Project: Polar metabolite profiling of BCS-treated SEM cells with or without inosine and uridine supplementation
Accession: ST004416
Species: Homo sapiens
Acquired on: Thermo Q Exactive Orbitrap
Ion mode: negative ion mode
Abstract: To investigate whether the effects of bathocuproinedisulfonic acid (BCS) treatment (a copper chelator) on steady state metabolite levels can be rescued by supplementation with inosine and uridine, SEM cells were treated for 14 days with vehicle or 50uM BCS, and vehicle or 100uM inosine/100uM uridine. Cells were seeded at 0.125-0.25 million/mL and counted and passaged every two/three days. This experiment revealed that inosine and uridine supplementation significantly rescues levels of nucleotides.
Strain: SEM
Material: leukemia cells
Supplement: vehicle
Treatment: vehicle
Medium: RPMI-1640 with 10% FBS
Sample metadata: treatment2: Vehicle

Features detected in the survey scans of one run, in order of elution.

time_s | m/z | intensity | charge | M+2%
945 | 153.993 | 2.3e4 | - | -
945 | 242.962 | 2.1e4 | - | -
945 | 260.929 | 1.9e4 | - | -
946 | 790.941 | 6.9e4 | 1 | -
946 | 492.864 | 2.6e4 | - | -
946 | 197.997 | 2.5e4 | - | -
947 | 363.977 | 1.7e5 | 1 | 13
947 | 405.031 | 8.2e4 | 1 | -
947 | 174.964 | 3.1e4 | - | -
947 | 395.000 | 3.0e4 | - | -
947 | 169.099 | 2.1e4 | - | -
947 | 319.900 | 1.9e4 | - | -
947 | 394.754 | 1.9e4 | - | -
947 | 507.063 | 1.5e4 | - | -
949 | 175.018 | 4.5e4 | - | -
949 | 358.881 | 3.1e4 | - | -
949 | 139.977 | 2.5e4 | - | -
949 | 185.010 | 2.2e4 | - | -
949 | 103.040 | 1.6e4 | - | -
950 | 144.977 | 2.5e4 | - | -
950 | 130.052 | 2.5e4 | - | -
950 | 458.909 | 2.0e4 | - | -
950 | 420.855 | 1.9e4 | - | -
950 | 205.000 | 1.9e4 | - | -
950 | 211.984 | 1.5e4 | - | -
951 | 80.965 | 5.6e5 | - | -
951 | 127.005 | 3.8e5 | - | -
951 | 134.917 | 2.2e4 | - | -
951 | 137.942 | 1.7e4 | - | -
951 | 131.073 | 1.6e4 | - | -
952 | 145.016 | 4.2e5 | - | -
952 | 391.982 | 2.1e4 | - | -
952 | 178.935 | 2.1e4 | - | -
952 | 115.008 | 1.5e4 | - | -
952 | 169.088 | 1.5e4 | - | -
954 | 218.945 | 3.0e4 | - | -
954 | 124.989 | 2.3e4 | - | -
954 | 101.036 | 1.6e4 | - | -
955 | 175.018 | 4.4e4 | - | -
955 | 398.956 | 2.5e4 | - | -
